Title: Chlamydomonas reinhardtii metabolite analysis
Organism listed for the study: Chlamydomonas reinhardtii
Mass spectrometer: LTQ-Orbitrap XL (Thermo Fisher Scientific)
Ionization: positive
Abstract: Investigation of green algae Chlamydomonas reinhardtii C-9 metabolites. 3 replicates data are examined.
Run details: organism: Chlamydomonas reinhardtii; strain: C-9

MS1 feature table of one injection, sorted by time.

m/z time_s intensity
482.6713 404 9.8e4
164.1039 404 9.8e4
164.1093 404 8.9e4
164.1077 404 8.5e4
235.1855 404 8.0e4
164.0775 404 8.0e4
305.1892 404 8.0e4
164.1066 404 7.3e4
380.2197 404 7.2e4
1360.7595 404 7.1e4
946.3657 404 6.7e4
164.0660 404 5.1e4
164.1170 404 4.8e4
164.0634 404 4.7e4
550.4102 404 4.5e4
612.2084 404 4.2e4
383.0324 404 4.1e4
1123.6271 404 4.0e4
378.0241 404 4.0e4
164.1175 404 4.0e4
164.3053 404 3.9e4
1081.5533 404 3.9e4
164.0474 404 3.5e4
286.0154 404 3.5e4
378.0229 404 3.3e4
388.2328 404 3.2e4
164.1374 404 3.1e4
309.9865 404 3.0e4
248.0441 407 1.5e5
324.1553 407 1.0e5
164.0787 407 8.5e4
238.0256 407 8.2e4
164.0676 407 5.1e4
427.1570 407 5.1e4
824.3177 407 5.0e4
818.9140 407 5.0e4
848.3768 407 4.9e4
164.0698 407 4.8e4
839.3877 407 3.9e4
164.1126 407 3.6e4
164.1202 407 3.5e4
984.3243 407 3.4e4
164.1236 407 3.0e4
164.1253 407 2.9e4
851.8857 407 2.9e4
164.1026 409 7.3e4
1621.8276 409 5.9e4
473.6862 409 5.6e4
232.0666 409 5.3e4
261.1015 409 4.9e4
610.2114 409 4.6e4
850.3855 412 5.7e4
415.4483 412 5.1e4
471.6704 412 3.6e4
908.5092 415 1.9e5
489.3069 415 4.9e4
245.1859 418 4.7e4
898.3444 418 4.6e4
259.0924 418 3.1e4
358.2700 418 3.0e4
151.0352 421 6.7e4
188.1297 421 4.9e4
851.3857 421 3.3e4
330.2386 421 3.0e4
151.0423 424 1.5e5
167.0128 424 1.4e5
316.2117 424 1.1e5
172.9563 424 4.6e4
667.2392 427 5.5e4
463.2913 427 3.2e4
946.3112 430 7.6e4
352.1614 430 3.4e4
482.6643 433 7.4e4
390.6620 433 4.0e4
1217.8045 435 9.8e4
976.3220 435 9.7e4
376.0269 435 5.3e4
338.3416 435 3.7e4
150.0761 438 1.1e5
376.0470 438 5.4e4
1149.7633 438 3.8e4
1105.7084 438 2.9e4
378.0421 441 7.7e4
309.0037 441 4.8e4
1233.3253 441 4.0e4
235.1690 441 3.6e4
1335.8699 441 3.4e4
1253.5311 443 9.0e4
235.1749 443 7.9e4
1219.3093 443 5.9e4
534.9361 443 5.4e4
311.0007 443 4.6e4
283.1036 443 4.2e4
1219.8116 443 3.5e4
215.1576 443 2.9e4
496.6617 443 2.9e4
194.1175 446 5.1e4
401.1139 451 5.3e4
1231.8202 451 4.9e4
250.0934 454 5.9e4
1126.3296 454 5.0e4
261.1014 454 3.2e4
475.6638 457 6.3e4
238.0256 457 5.5e4
1125.9953 457 5.0e4
917.9333 457 4.4e4
1226.3180 457 4.4e4
948.3267 460 1.7e5
151.0614 460 1.5e5
928.3183 460 5.6e4
535.2703 460 5.1e4
411.4537 460 4.5e4
996.2755 460 4.0e4
245.0953 460 3.1e4
252.2169 460 3.0e4
183.0420 463 9.5e4
810.9456 463 5.5e4
316.2116 463 4.6e4
378.2385 463 3.6e4
175.0532 466 4.0e4
376.2230 466 3.0e4
274.0814 470 1.7e5
182.1036 470 1.5e5
352.0880 470 7.5e4
486.1553 470 7.1e4
810.3773 470 4.2e4
564.6367 470 3.3e4
514.0735 470 3.3e4
224.0385 472 1.0e5
292.0576 472 6.1e4
512.0765 472 5.0e4
316.2229 472 4.9e4
156.0192 472 4.7e4
878.4345 472 4.5e4
946.9552 472 4.5e4
598.6073 472 3.6e4
413.1413 476 1.3e5
295.0662 476 1.2e5
1361.2610 476 1.1e5
810.4396 476 6.5e4
567.1433 476 4.4e4
548.9364 476 3.5e4
344.2542 479 7.9e4
175.0017 479 3.9e4
180.1019 482 1.7e5
158.0964 482 9.2e4
279.1702 482 9.0e4
397.1287 482 4.4e4
162.0583 482 3.4e4
384.1148 485 1.6e5
151.0352 485 6.9e4
294.2638 485 5.3e4
283.0722 485 3.5e4
1121.3330 485 3.3e4
570.3249 487 1.5e5
547.9352 487 1.3e5
247.0924 487 1.3e5
481.6564 487 1.3e5
562.3360 487 8.2e4
194.0672 490 1.2e5
1217.8046 490 1.1e5
1234.3021 490 1.1e5
396.6623 490 6.8e4
548.6032 490 6.6e4
1239.2574 490 5.7e4
962.3063 490 5.1e4
395.6541 490 4.3e4
376.2227 490 3.4e4
175.0226 490 3.1e4
153.0360 493 1.1e5
153.0347 493 9.1e4
153.0466 493 8.8e4
761.3141 493 6.0e4
831.3354 493 5.6e4
153.0501 493 5.5e4
1362.2635 493 5.4e4
838.9253 493 5.3e4
810.9419 493 4.8e4
153.0308 493 4.4e4
609.3007 493 3.6e4
235.1760 495 8.7e4
412.1590 495 7.5e4
378.0453 495 6.6e4
810.3816 495 5.5e4
411.6475 495 5.5e4
381.6554 495 5.4e4
1080.2175 495 5.2e4
411.6399 495 5.1e4
435.6595 495 4.2e4
307.9904 495 3.7e4
609.2602 495 3.7e4
474.1729 495 3.4e4
411.6884 498 6.4e4
411.6933 498 4.8e4
1221.0753 498 4.4e4
606.8060 498 4.1e4
829.3883 498 3.9e4
411.7111 498 3.4e4
890.9387 498 3.3e4
411.6779 500 1.2e5
844.3099 500 1.0e5
1430.6020 500 3.3e4
383.6542 502 1.3e5
1620.8252 502 9.0e4
546.3319 502 5.9e4
1643.6500 502 4.0e4
382.1576 502 3.6e4
609.2522 502 3.4e4
832.3962 502 3.2e4
342.2386 504 8.2e4
152.0567 504 6.9e4
334.1120 504 5.2e4
411.6977 504 4.4e4
535.6038 504 3.6e4
920.4036 504 3.5e4
413.6685 506 8.7e4
330.2386 506 7.6e4
382.1532 506 7.0e4
191.0485 506 5.1e4
320.0965 506 4.8e4
962.0122 506 4.0e4
381.6506 508 6.6e4
412.1788 510 6.0e4
307.9903 510 3.7e4
1362.7643 510 3.5e4
415.4482 513 1.5e5
316.2230 513 1.3e5
1619.8224 513 9.5e4
1232.8235 513 8.3e4
392.2875 513 3.6e4
217.1046 513 3.5e4
350.2074 513 3.5e4
558.5849 513 3.4e4
1241.3374 513 3.0e4
271.1879 515 1.7e5
548.2694 515 1.3e5
263.1423 515 9.6e4
420.6726 515 7.0e4
220.1192 515 7.0e4
1360.7596 515 7.0e4
541.9489 515 5.0e4
1219.8110 515 3.9e4
1123.7193 515 3.7e4
235.1931 518 3.1e4
265.1546 521 1.8e5
411.2032 521 9.4e4
237.1233 521 4.2e4
310.1131 521 3.3e4
551.3514 524 1.6e5
419.6830 524 9.2e4
282.1196 524 5.2e4
415.9496 524 3.1e4
285.0828 527 1.4e5
822.4085 527 1.1e5
288.1917 527 3.9e4
164.0740 530 9.7e4
449.2757 530 7.7e4
336.1917 530 6.0e4
229.1546 530 5.3e4
229.1410 530 4.6e4
554.2641 530 3.6e4
906.3883 530 3.2e4
235.1858 533 1.0e5
320.0964 533 1.0e5
360.2128 533 8.5e4
1219.3092 533 7.5e4
302.1961 533 7.5e4
419.6648 533 6.4e4
296.1339 533 4.7e4
166.0724 533 3.9e4
392.7392 533 3.4e4
320.1637 533 2.9e4
427.6624 536 9.8e4
1232.3220 536 8.8e4
415.6990 536 8.4e4
534.9364 536 7.6e4
1148.7603 536 6.1e4
1226.3178 536 5.3e4
435.1669 536 4.3e4
424.2539 536 3.1e4
409.6518 536 2.9e4
328.2229 539 1.0e5
411.4540 539 8.5e4
822.9098 539 4.4e4
290.0745 539 4.3e4
235.1685 539 3.9e4
1225.3139 539 3.8e4
1240.8355 539 3.6e4
439.2914 539 3.1e4
375.2026 539 3.1e4
252.2168 539 2.9e4
551.8531 542 1.0e5
224.0918 542 3.5e4
537.1688 544 1.3e5
400.7368 544 1.1e5
944.4553 544 8.4e4
415.7419 544 4.7e4
235.1912 544 3.9e4
559.1506 544 3.2e4
743.3668 544 3.0e4
1218.3062 547 1.5e5
877.3615 547 7.8e4
535.2698 547 5.1e4
275.1600 547 4.0e4
411.7044 547 3.3e4
617.3867 550 7.6e4
461.2538 550 5.7e4
413.2756 550 4.9e4
202.0699 550 4.6e4
1227.3213 550 4.5e4
1092.4248 550 3.9e4
742.6981 550 3.3e4
563.3397 550 3.2e4
412.6593 554 1.0e5
264.7772 554 7.2e4
247.1652 554 6.5e4
387.2600 554 4.7e4
852.3022 554 4.5e4
963.5215 554 4.4e4
275.4525 554 4.1e4
295.1651 554 3.8e4
405.1456 554 3.4e4
427.1562 554 3.1e4
1081.5538 554 3.1e4
412.6638 556 1.6e5
412.6885 556 1.6e5
404.6727 556 1.1e5
412.7002 556 5.5e4
208.1543 556 5.3e4
412.6474 556 5.2e4
1123.6263 556 4.8e4
846.3256 556 4.3e4
404.6807 556 4.2e4
412.6530 556 4.2e4
376.0290 556 3.8e4
1123.7397 556 3.6e4
463.7169 556 3.5e4
1432.6178 556 2.9e4
1361.7623 559 9.6e4
166.0330 559 6.9e4
408.1385 559 4.9e4
838.3131 559 4.5e4
830.2944 559 4.1e4
163.0601 561 1.7e5
389.1652 561 1.4e5
373.6521 561 1.3e5
303.1104 561 1.2e5
1218.8079 561 1.2e5
784.4718 561 9.7e4
222.0459 561 8.5e4
426.6544 561 6.7e4
1226.8196 561 6.5e4
1231.8203 561 5.9e4
509.7147 561 4.7e4
1214.0682 561 4.2e4
457.1398 561 3.7e4
263.0610 561 3.6e4
201.1234 561 3.6e4
955.0042 561 3.4e4
963.0202 561 3.4e4
436.6674 561 3.4e4
607.8139 561 3.0e4
196.0968 563 1.1e5
412.6917 563 8.3e4
150.0580 563 8.2e4
412.6651 563 7.2e4
419.1328 563 6.9e4
473.1177 563 6.8e4
296.1580 563 6.5e4
411.1471 563 5.6e4
405.1743 563 5.6e4
501.6989 563 4.7e4
375.1463 563 4.6e4
212.1128 563 4.4e4
381.2106 563 3.5e4
1124.7226 563 3.3e4
378.0240 563 2.9e4
217.0682 565 1.2e5
404.6434 565 6.9e4
374.6432 565 4.3e4
404.6859 565 3.6e4
505.1477 565 3.3e4
201.9838 567 6.8e4
279.0386 567 5.6e4
404.6324 567 4.3e4
404.6895 567 3.8e4
1214.5694 567 3.3e4
557.6724 567 3.2e4
324.1891 567 3.1e4
1733.0562 567 3.1e4
334.1794 569 6.8e4
885.2574 571 4.2e4
587.3035 574 5.2e4
320.0963 574 3.3e4
1111.6688 574 2.9e4
403.6699 576 6.1e4
428.6701 576 4.2e4
810.4598 576 3.4e4
1147.7574 579 1.5e5
249.1267 579 1.1e5
